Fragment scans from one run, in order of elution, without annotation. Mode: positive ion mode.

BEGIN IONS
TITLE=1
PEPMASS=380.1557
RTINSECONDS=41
148.0628 95
162.0783 210
188.0583 137
192.0519 189
194.1189 132
206.0708 96
234.0623 138
252.0724 999
272.1496 198
344.1309 146
END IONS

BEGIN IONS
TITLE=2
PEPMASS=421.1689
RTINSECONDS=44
275.1090 102
309.0909 16
419.1505 25
421.1683 999
END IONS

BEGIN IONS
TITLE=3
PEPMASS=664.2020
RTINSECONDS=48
153.0538 33
179.0494 129
180.0516 21
195.0630 62
233.0587 43
308.0911 180
309.0936 29
539.9981 29
622.0287 999
623.0322 76
END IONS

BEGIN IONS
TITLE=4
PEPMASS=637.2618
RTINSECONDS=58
124.0492 77
188.0720 999
189.0741 235
205.0960 419
206.0996 63
214.0174 91
243.0440 143
289.0502 163
331.0957 70
455.1559 101
END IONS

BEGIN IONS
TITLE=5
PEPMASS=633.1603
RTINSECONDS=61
123.0438 170
165.0518 169
186.0227 367
214.0161 241
215.0258 67
243.0442 542
271.0379 245
289.0486 999
290.0532 140
291.0506 90
END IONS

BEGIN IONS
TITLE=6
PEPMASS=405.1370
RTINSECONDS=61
142.0838 70
261.0948 129
343.1336 203
345.1191 177
405.1369 999
END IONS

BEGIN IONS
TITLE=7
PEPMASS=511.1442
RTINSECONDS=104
259.0782 70
347.0954 999
348.0997 163
349.1009 43
511.1476 536
END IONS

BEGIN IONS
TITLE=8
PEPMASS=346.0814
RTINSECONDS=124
119.0496 119
147.0436 999
148.0477 105
165.0547 254
185.0414 60
201.0052 43
219.0189 95
237.0283 80
239.0230 38
257.0319 88
END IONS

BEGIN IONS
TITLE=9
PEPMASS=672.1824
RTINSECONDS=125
147.0443 109
165.0546 280
166.0575 31
185.0417 167
187.0364 58
346.0817 29
349.0894 999
350.0939 107
383.0672 66
529.1004 25
END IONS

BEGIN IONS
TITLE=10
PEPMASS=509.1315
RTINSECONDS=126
143.0032 121
147.0435 784
201.0054 184
219.0155 298
237.0296 201
239.0226 96
257.0329 170
365.0557 382
383.0659 999
384.0675 137
END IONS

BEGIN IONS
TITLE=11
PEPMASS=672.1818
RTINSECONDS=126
147.0439 95
165.0544 235
166.0582 25
185.0421 161
187.0363 46
346.0806 24
349.0897 999
350.0926 124
383.0656 47
529.1019 28
END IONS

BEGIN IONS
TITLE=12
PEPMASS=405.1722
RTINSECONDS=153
259.1136 45
403.1596 213
405.1732 999
END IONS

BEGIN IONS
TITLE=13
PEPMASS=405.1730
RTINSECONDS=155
259.1140 30
403.1598 170
405.1727 999
END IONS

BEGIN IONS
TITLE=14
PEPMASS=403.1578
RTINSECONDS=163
151.0383 52
335.0971 170
403.1580 999
END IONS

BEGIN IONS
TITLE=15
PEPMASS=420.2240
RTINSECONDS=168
112.0742 126
130.0874 762
141.0182 108
151.0384 999
152.0438 92
165.0549 131
190.1044 118
352.1598 427
353.1656 63
420.2285 71
END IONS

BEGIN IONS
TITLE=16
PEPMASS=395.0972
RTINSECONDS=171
91.0550 32
119.0490 122
147.0433 999
148.0475 77
167.0708 89
195.1014 47
234.0863 105
235.0918 69
END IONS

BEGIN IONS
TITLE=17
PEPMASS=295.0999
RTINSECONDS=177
91.0532 49
94.0675 23
109.0643 25
119.0489 231
120.0491 41
132.0434 30
137.0583 39
146.0600 182
147.0447 999
148.0476 133
END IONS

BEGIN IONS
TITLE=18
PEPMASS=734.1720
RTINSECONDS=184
145.0604 999
195.0112 144
211.0736 150
264.0323 375
274.1012 130
357.0753 205
411.0859 294
468.1084 129
486.1175 794
487.1188 226
END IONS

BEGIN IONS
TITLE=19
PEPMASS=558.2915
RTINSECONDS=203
112.0751 105
130.0862 999
173.1316 139
190.1049 281
191.1455 129
334.1503 651
352.1589 741
353.1648 132
542.2983 116
558.2887 604
END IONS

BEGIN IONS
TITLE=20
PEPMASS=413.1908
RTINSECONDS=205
127.0380 96
147.0449 999
159.0634 171
165.0539 367
195.1128 359
216.1222 373
237.1229 111
291.0667 187
327.1566 112
411.1965 144
END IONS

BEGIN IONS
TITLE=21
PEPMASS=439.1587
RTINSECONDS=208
116.0703 29
147.0434 164
165.0512 41
173.1294 28
177.0547 136
271.0399 38
272.0477 44
437.1434 40
437.2350 999
439.1557 99
END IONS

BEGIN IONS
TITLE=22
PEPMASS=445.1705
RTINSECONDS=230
173.1317 58
187.1106 89
201.1276 118
219.1378 32
229.1229 148
230.1263 41
247.1293 213
248.1327 35
287.1246 999
288.1292 64
END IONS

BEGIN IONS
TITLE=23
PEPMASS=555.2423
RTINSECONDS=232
127.0396 44
184.0719 76
219.1011 54
347.0930 154
493.2409 175
494.2381 46
495.2494 57
537.2248 49
553.2178 85
555.2421 999
END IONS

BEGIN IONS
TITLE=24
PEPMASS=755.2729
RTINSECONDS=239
287.1257 247
288.1281 49
329.0859 314
330.0854 36
491.1404 85
492.1371 30
593.2206 999
594.2252 275
595.2310 69
755.2712 665
END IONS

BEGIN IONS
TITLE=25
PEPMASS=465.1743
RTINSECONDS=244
147.0434 219
148.0447 85
219.0138 44
219.0610 67
234.0858 403
235.0955 222
253.0674 222
465.1735 999
END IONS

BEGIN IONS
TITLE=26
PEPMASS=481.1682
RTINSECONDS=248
127.0371 79
147.0426 191
154.0854 73
186.0647 117
285.0601 76
317.0829 100
435.1981 63
479.1872 130
479.2781 72
481.1676 999
END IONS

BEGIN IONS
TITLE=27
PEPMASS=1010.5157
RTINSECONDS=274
227.1045 297
231.0973 999
441.1961 265
455.2123 324
526.2557 233
540.2677 342
623.3754 200
669.3056 172
740.3543 302
811.3816 316
END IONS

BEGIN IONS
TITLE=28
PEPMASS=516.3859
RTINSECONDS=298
102.0919 43
104.0721 42
317.2460 35
414.3601 131
415.3621 32
456.3747 23
516.3885 999
END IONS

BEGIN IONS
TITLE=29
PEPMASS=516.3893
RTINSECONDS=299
102.0909 53
133.1060 43
136.0616 44
149.1276 44
354.2642 43
414.3589 146
415.3526 47
498.3437 84
514.3734 55
516.3895 999
END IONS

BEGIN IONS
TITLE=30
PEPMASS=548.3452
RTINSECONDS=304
136.0615 999
195.1398 74
388.2012 67
390.2116 257
391.2193 78
414.2487 62
430.2469 226
431.2476 78
512.3242 112
530.3330 159
END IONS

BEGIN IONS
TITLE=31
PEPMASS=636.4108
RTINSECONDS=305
123.0439 69
147.0451 53
165.0539 250
166.0621 27
224.1274 999
225.1299 112
226.1390 20
411.2748 18
634.3920 31
636.4131 195
END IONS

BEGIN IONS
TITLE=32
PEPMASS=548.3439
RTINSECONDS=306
136.0618 999
160.1008 79
388.1988 100
390.2139 446
391.2195 75
430.2389 65
512.3228 83
530.3387 134
532.3397 94
546.3361 64
END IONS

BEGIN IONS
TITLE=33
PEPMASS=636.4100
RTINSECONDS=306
60.0841 24
123.0428 44
147.0426 41
165.0534 267
224.1273 999
225.1299 131
226.1292 30
227.1371 22
229.1580 33
636.4103 227
END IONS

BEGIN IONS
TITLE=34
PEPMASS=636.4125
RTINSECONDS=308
123.0429 45
147.0448 29
165.0549 242
166.0579 27
195.1366 13
224.1277 999
225.1307 96
226.1339 17
451.2603 13
636.4089 117
END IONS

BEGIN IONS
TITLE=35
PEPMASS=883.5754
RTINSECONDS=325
451.2670 217
452.2656 47
453.1880 18
453.2834 999
454.2882 255
455.2892 63
END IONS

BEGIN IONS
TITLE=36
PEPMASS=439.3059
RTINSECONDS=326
87.0434 34
128.0714 200
132.0642 40
146.0803 230
320.2558 44
334.2754 43
420.3125 999
421.3154 364
422.3257 49
439.3037 998
END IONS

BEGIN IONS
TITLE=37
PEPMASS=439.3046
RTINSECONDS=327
128.0694 135
129.0749 39
146.0795 362
334.2754 52
420.3119 873
421.3135 229
422.3213 62
436.1982 41
437.2794 66
439.3027 999
END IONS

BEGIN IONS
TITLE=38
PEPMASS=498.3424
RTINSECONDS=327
87.0415 57
95.0871 68
320.2584 999
321.2606 307
322.2678 64
439.3041 130
440.3045 55
480.3301 175
495.3012 62
496.3322 68
END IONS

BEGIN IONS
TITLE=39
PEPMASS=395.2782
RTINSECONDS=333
393.2672 112
395.2759 999
END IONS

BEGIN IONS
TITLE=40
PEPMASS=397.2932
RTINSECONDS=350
86.0614 60
95.0869 68
104.0715 242
128.0703 238
146.0816 230
254.2477 102
335.2577 86
394.2950 106
395.2805 999
397.2917 608
END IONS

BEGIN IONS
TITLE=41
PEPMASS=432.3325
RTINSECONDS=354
147.1181 63
165.0943 64
228.2318 216
270.2469 125
296.2592 999
297.2618 294
314.2679 767
315.2715 238
396.3136 77
414.3245 168
END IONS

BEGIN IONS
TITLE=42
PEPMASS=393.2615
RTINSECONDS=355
95.0859 79
104.0715 80
146.0802 83
278.2528 67
296.2567 100
308.2620 99
333.2371 127
338.2706 71
378.3016 128
393.2625 999
END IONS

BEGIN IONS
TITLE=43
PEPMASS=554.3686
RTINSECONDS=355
98.0601 43
104.0708 47
146.0815 49
182.0800 135
200.0931 129
218.1020 839
219.1052 97
236.1125 999
237.1155 104
554.3705 747
END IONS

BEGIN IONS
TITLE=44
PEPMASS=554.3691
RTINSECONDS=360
128.0693 52
146.0805 63
182.0791 140
200.0920 290
218.1020 999
219.1039 78
236.1125 939
237.1133 111
322.2738 49
554.3704 651
END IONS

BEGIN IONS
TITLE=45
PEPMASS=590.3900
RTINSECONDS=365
197.0798 74
218.1017 60
236.1134 106
298.2732 93
300.1447 51
305.2085 552
306.2112 125
554.3679 126
572.3772 76
590.3893 999
END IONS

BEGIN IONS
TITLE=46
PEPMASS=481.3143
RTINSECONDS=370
128.0716 132
188.0915 152
362.3060 270
404.3185 98
421.2938 133
460.3432 76
464.3383 334
465.3406 94
479.2981 103
481.3145 999
END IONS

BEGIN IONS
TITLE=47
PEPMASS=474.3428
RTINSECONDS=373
136.0619 999
195.1380 207
228.2325 79
296.2582 776
297.2611 185
314.2690 470
315.2739 101
354.2998 126
454.3163 178
456.3322 81
END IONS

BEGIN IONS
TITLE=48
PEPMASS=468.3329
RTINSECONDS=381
130.0862 56
136.0616 321
174.1122 32
248.2383 50
262.2521 106
308.2585 999
309.2625 237
310.2670 37
412.3095 32
466.3533 140
END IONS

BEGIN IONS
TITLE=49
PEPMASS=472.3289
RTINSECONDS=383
136.0615 999
137.0634 63
308.2587 42
309.2618 96
310.2666 21
412.3077 131
413.3094 42
454.3172 25
470.3134 23
472.3286 463
END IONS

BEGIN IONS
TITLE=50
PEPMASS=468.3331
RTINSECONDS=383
130.0850 64
135.1175 41
136.0616 676
262.2532 138
308.2587 999
309.2610 226
320.2944 70
412.3067 98
465.3347 41
466.3528 153
END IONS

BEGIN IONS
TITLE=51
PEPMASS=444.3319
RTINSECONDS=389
146.0796 51
224.2370 41
238.2522 316
239.2571 57
284.2583 999
285.2623 185
324.2890 52
424.3432 104
442.2832 48
442.3509 53
END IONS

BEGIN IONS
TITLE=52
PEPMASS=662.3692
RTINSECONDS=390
162.0211 142
179.0475 272
233.0587 95
277.2529 999
278.2568 230
295.2607 213
360.2909 146
587.3290 93
622.0268 121
662.3664 99
END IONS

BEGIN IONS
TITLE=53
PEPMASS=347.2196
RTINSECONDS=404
98.9765 59
121.0997 35
131.0821 38
135.1193 42
249.2271 29
262.2529 136
345.2986 34
347.2187 999
END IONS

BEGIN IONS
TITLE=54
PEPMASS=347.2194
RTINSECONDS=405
87.0469 76
91.0555 49
109.0979 46
119.0845 55
121.1026 99
135.1133 62
262.2498 132
265.1444 64
344.2804 39
347.2183 999
END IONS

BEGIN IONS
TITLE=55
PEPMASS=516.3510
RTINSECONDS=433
136.0618 999
137.0633 63
394.2751 42
412.2850 134
430.2964 118
431.2982 47
456.3333 46
498.3442 55
514.3527 145
516.3532 273
END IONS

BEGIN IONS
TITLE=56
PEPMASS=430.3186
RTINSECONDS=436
95.0852 38
121.0650 36
136.0615 741
137.0634 46
148.0602 78
301.2535 41
347.1850 47
368.2938 45
428.3150 44
430.3194 999
END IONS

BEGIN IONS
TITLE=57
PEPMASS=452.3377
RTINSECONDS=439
86.0610 75
128.0703 135
128.1063 110
132.0655 999
133.0684 60
136.0615 412
146.0807 96
174.0759 886
174.1123 153
175.0797 68
END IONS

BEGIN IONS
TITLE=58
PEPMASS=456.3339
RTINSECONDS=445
119.0353 9
136.0616 790
137.0636 59
456.3339 999
END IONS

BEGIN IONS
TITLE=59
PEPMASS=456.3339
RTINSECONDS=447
119.0351 9
136.0616 775
137.0637 58
456.3339 999
END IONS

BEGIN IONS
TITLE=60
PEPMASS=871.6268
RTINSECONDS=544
387.2876 12
412.2831 36
413.2856 10
438.2974 13
443.2779 11
447.3086 999
448.3123 272
449.3221 139
450.3264 28
652.5300 10
END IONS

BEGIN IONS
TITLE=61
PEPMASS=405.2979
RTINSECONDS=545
95.0865 24
125.0221 22
150.0902 53
166.0856 54
178.0856 209
320.2949 48
360.3259 52
388.3217 98
389.3264 29
405.2978 999
END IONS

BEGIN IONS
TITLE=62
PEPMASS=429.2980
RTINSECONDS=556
150.0926 79
154.0865 60
162.0918 93
384.3257 644
385.3299 193
386.3378 84
402.3362 329
403.3396 79
404.3502 66
429.2971 999
END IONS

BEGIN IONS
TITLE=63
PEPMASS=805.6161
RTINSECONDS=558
184.0731 26
281.2838 21
341.3052 33
342.3087 18
405.2976 999
406.3009 267
407.3094 81
409.3289 20
423.3082 560
424.3113 129
END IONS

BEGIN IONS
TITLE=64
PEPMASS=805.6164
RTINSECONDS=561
125.0205 16
184.0736 28
363.2875 14
405.2980 999
406.3014 264
407.3038 38
423.3086 864
424.3121 222
425.3148 33
END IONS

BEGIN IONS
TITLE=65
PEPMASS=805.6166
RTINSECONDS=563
184.0731 198
403.2804 26
405.2973 999
406.3009 266
407.3039 37
423.3083 724
424.3113 191
425.3149 28
445.2935 20
802.6136 18
END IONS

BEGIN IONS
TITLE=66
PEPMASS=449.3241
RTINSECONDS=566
330.2790 63
344.2945 47
372.3263 323
373.3305 69
386.3407 250
387.3481 85
389.3043 69
390.3035 39
447.3093 26
449.3232 999
END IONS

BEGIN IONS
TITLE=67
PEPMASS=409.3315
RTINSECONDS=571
81.0707 553
95.0857 999
107.0856 625
109.1011 796
121.1012 653
133.1004 635
135.1165 669
303.2684 550
349.3097 705
409.3276 791
END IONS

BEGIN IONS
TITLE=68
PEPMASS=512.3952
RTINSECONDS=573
291.0757 134
347.1400 344
403.2049 999
404.2079 160
459.2674 356
460.2716 82
509.3261 224
510.3333 121
510.3816 88
510.4196 113
END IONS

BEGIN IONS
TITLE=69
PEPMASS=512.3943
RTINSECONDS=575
197.0334 62
291.0779 216
347.1414 551
403.2032 999
404.2092 168
459.2657 285
460.2679 61
509.3249 132
510.3300 108
510.4261 66
END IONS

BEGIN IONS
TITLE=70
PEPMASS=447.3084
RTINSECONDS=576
134.0962 122
152.1054 67
180.1014 999
181.1052 111
372.3260 513
373.3312 84
386.3410 66
400.3208 465
401.3248 131
447.3094 102
END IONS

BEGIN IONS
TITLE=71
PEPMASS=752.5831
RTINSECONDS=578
184.0735 31
385.3148 6
692.5595 6
734.5687 20
735.5732 11
749.5685 11
750.5660 31
752.5827 999
END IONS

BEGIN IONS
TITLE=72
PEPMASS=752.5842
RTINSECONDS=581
184.0738 23
375.2510 7
692.5637 6
734.5713 15
735.5738 8
749.5046 6
749.5765 12
750.5687 29
752.5828 999
END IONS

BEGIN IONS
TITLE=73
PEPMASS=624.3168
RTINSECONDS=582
460.2252 16
461.2328 20
533.2559 16
561.2866 221
562.2900 93
563.2927 19
593.2775 35
621.3077 999
622.0284 135
622.3109 502
END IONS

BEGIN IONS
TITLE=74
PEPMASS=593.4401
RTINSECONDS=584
195.1371 11
277.1400 74
319.1497 37
321.2784 40
491.4087 41
492.4105 14
515.4110 13
533.4233 16
548.4682 12
593.4398 999
END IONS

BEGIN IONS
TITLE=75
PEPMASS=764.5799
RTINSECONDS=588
184.0737 12
322.2762 10
385.3089 11
407.3143 27
678.5445 23
706.5710 10
748.5872 11
761.6035 41
762.5681 93
764.5821 999
END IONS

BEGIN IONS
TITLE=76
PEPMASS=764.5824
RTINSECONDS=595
184.0728 8
322.2739 11
618.5267 7
678.5446 29
679.5511 10
706.5739 6
750.5923 6
761.6030 26
762.5667 83
764.5828 999
END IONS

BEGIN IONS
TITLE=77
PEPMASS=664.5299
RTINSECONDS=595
495.4052 34
496.4053 7
521.4219 6
578.4952 38
579.5004 22
661.4861 10
661.5519 8
662.4282 7
662.5328 28
664.5309 999
END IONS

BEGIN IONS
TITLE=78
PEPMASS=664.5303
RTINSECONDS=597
495.4057 20
496.4095 6
521.4216 8
543.4054 6
578.4944 46
579.4979 18
661.4720 7
661.5381 8
662.5401 24
664.5302 999
END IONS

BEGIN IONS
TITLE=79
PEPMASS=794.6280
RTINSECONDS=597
184.0728 54
322.2738 7
667.4541 39
668.4572 13
674.5509 25
675.5515 9
676.5527 7
791.5840 40
792.5870 56
794.6284 999
END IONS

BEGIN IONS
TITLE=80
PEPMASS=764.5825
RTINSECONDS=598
184.0748 8
322.2750 7
406.3308 9
676.5268 9
678.5449 29
679.5499 13
706.5778 8
761.5996 25
762.5673 118
764.5822 999
END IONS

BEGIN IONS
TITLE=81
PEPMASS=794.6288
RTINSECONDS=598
184.0733 30
630.5252 8
638.5148 10
667.4547 44
668.4570 16
674.5500 11
790.5950 7
791.5831 30
792.5851 59
794.6276 999
END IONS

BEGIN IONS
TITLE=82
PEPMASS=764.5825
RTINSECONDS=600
406.3319 8
676.5302 12
677.5328 7
678.5450 28
679.5490 15
746.5710 6
748.5842 6
761.5983 32
762.5685 116
764.5818 999
END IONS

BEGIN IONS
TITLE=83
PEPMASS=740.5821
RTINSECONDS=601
304.2646 17
322.2746 18
654.5472 20
720.5812 20
722.5739 52
723.5748 32
736.5411 32
737.5400 244
738.5651 376
740.5820 999
END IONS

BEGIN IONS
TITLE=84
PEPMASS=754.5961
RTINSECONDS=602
184.0733 374
306.2795 45
322.2753 49
394.2959 50
401.2682 43
751.5126 228
751.5761 102
752.5256 155
752.5829 300
754.5971 999
END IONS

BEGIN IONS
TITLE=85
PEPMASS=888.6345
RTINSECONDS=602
508.3420 83
550.3522 422
551.3550 151
610.3731 158
611.3780 67
724.5792 62
828.6132 158
829.6174 89
886.6266 74
888.6338 999
END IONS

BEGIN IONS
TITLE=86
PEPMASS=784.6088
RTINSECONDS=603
104.0709 248
184.0730 81
603.5144 71
621.5251 123
622.5295 60
681.5461 45
780.5769 164
781.5814 603
782.5920 581
784.6078 999
END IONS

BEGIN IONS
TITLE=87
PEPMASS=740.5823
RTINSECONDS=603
304.2647 15
322.2744 20
654.5446 17
722.5718 44
723.5797 23
724.5805 14
736.5849 21
737.5857 119
738.5671 237
740.5820 999
END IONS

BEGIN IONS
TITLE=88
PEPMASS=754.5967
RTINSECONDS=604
184.0731 325
306.2788 36
308.2950 32
401.2664 35
649.4814 46
751.5126 387
751.5903 77
752.5190 240
752.5815 261
754.5974 999
END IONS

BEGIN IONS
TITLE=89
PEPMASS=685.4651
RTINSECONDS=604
147.1157 47
349.1978 141
405.2287 96
624.5328 56
664.5532 56
668.5375 47
681.5638 86
682.5669 999
683.5710 532
685.4659 608
END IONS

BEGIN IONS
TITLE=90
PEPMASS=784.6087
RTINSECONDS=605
104.0708 201
184.0727 75
277.1791 120
603.5148 76
613.4457 106
621.5229 79
780.5769 178
781.5800 599
782.5948 593
784.6082 999
END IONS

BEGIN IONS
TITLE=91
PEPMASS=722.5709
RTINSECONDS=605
362.2701 48
390.2991 31
595.4765 31
636.5375 43
704.5580 45
705.5612 28
706.5716 47
719.5728 53
720.5569 304
722.5713 999
END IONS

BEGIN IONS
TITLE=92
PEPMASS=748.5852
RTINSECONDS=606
600.5128 16
602.5292 16
649.4808 21
660.5338 30
673.4796 20
732.5644 20
745.4727 16
745.5699 41
746.5711 711
748.5863 999
END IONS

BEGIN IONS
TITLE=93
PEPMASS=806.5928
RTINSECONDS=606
184.0727 13
547.4741 9
660.5334 10
674.5527 8
681.4679 8
720.5558 19
721.5612 9
803.6166 20
804.5823 27
806.5928 999
END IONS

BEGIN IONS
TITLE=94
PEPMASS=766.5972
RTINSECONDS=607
406.3313 21
448.3452 34
490.3545 28
706.5790 29
748.5890 110
749.5872 57
750.5920 26
763.5947 100
764.5825 644
766.5980 999
END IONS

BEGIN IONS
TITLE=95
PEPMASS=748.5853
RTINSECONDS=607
602.5316 17
649.4831 23
660.5360 23
662.5490 20
673.4800 16
732.5541 42
733.5620 23
745.5853 23
746.5727 519
748.5871 999
END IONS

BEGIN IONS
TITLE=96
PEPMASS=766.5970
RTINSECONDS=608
448.3409 21
490.3526 33
678.5457 17
680.5589 15
748.5882 140
749.5913 68
750.5870 34
763.5818 72
764.5824 444
766.5980 999
END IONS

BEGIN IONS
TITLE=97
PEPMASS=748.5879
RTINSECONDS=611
345.1674 10
602.5298 15
660.5374 9
662.5490 39
663.5546 22
732.5574 9
745.5690 9
745.6072 8
746.5718 182
748.5872 999
END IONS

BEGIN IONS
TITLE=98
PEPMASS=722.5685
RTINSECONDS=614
277.1810 35
389.2939 34
390.3006 112
391.3033 34
636.5336 44
637.5356 25
706.5710 29
719.5771 47
720.5576 167
722.5713 999
END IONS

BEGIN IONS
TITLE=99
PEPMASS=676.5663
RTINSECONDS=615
87.0453 10
277.1791 23
301.2514 9
337.2750 11
590.5300 135
591.5344 54
592.5342 12
673.5538 11
674.5438 18
676.5660 999
END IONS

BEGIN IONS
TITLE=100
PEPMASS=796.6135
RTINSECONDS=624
416.3164 101
458.3261 255
459.3298 82
518.3482 250
519.3510 91
736.5876 84
792.6104 87
793.6144 250
794.6126 313
796.6145 999
END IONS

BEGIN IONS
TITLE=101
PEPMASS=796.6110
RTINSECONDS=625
416.3161 124
458.3269 285
459.3300 84
518.3475 255
519.3525 90
736.5866 94
792.6121 87
793.6158 243
794.6084 276
796.6131 999
END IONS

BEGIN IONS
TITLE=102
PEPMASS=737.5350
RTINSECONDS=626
613.4830 30
648.5316 30
677.5137 65
678.5237 36
718.5428 36
722.5640 30
734.5717 629
735.5221 353
735.5747 418
737.5337 999
END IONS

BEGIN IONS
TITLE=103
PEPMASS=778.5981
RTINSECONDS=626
116.0710 55
184.0736 176
321.2783 52
504.3696 40
632.5416 35
696.5562 42
718.5801 47
775.5775 96
776.6146 587
778.5984 999
END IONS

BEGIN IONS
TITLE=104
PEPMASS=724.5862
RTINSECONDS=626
597.4887 286
598.4920 108
636.5339 32
662.5503 79
663.5505 50
706.5711 30
708.5617 33
721.5587 321
722.5715 999
724.5854 902
END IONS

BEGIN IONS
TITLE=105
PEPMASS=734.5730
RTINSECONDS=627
303.2680 52
317.2450 30
356.2573 31
399.2538 36
676.5330 42
677.5137 39
718.5405 31
731.5505 192
732.5613 331
734.5725 999
END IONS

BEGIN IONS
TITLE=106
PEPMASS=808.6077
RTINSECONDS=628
448.3436 100
472.3428 63
532.3623 126
658.5550 120
659.5568 60
746.5702 52
748.5842 47
805.5966 83
806.5931 999
808.6077 943
END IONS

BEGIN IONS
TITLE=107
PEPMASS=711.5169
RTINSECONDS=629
349.2356 66
350.2390 19
632.5434 29
651.4995 21
652.5024 19
692.5616 29
707.5767 40
708.5812 245
709.5800 123
711.5179 999
END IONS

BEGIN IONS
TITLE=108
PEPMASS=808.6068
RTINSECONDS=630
430.3320 34
448.3418 86
472.3434 85
532.3629 168
533.3669 47
658.5541 50
748.5859 37
805.5838 87
806.5930 677
808.6075 999
END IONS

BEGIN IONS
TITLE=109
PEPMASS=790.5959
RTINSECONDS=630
416.3170 13
458.3224 22
518.3495 17
644.5406 32
645.5443 13
704.5618 21
786.6139 17
787.6045 40
788.5881 147
790.5968 999
END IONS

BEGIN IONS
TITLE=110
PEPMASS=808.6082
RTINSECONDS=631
430.3307 47
448.3440 69
472.3431 120
473.3448 38
532.3635 200
533.3682 61
750.5994 34
805.5862 90
806.5920 460
808.6078 999
END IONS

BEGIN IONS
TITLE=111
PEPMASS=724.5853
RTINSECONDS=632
345.1682 66
541.4630 36
597.4875 321
598.4916 143
599.4965 35
662.5500 64
663.5381 41
721.5598 236
722.5704 907
724.5859 999
END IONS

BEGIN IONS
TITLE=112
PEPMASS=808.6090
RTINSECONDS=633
430.3300 48
448.3434 57
472.3434 149
473.3458 44
532.3642 201
533.3680 56
750.6031 41
805.5884 75
806.5930 333
808.6083 999
END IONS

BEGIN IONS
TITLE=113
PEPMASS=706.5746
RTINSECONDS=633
303.2645 17
349.2345 17
620.5344 28
621.5395 18
647.4229 32
692.5640 26
703.5104 34
703.5527 49
704.5614 208
706.5759 999
END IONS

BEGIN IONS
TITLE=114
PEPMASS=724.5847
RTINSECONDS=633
448.3446 27
541.4630 27
597.4886 264
598.4907 95
636.5347 25
662.5519 37
663.5426 34
721.5565 176
722.5714 653
724.5864 999
END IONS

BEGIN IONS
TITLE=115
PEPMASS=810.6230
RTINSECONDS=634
430.3311 78
448.3438 46
472.3424 199
473.3456 72
532.3635 248
533.3663 77
750.6038 52
807.5966 101
808.6085 999
810.6224 926
END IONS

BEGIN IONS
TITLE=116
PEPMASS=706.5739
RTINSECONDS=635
303.2674 86
304.2724 22
348.2908 47
349.2374 30
620.5396 42
632.5419 21
651.4978 73
703.5544 49
704.5607 249
706.5765 999
END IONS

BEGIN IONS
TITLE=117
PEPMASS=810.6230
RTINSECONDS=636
430.3322 60
472.3429 181
473.3458 64
490.3531 45
532.3630 230
533.3674 76
750.6030 46
807.5941 76
808.6083 999
810.6229 960
END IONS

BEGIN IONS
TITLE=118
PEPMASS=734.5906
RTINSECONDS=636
303.2682 225
304.2726 77
306.2786 91
359.2568 110
399.2505 999
400.2542 211
401.2640 81
418.3306 59
731.5687 280
732.5785 326
END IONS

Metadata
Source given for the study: food metagenome
Mass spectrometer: maXis
Method: dilution 1x
Material: avocado
Data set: GFOP - subsets - Qemistree
MassIVE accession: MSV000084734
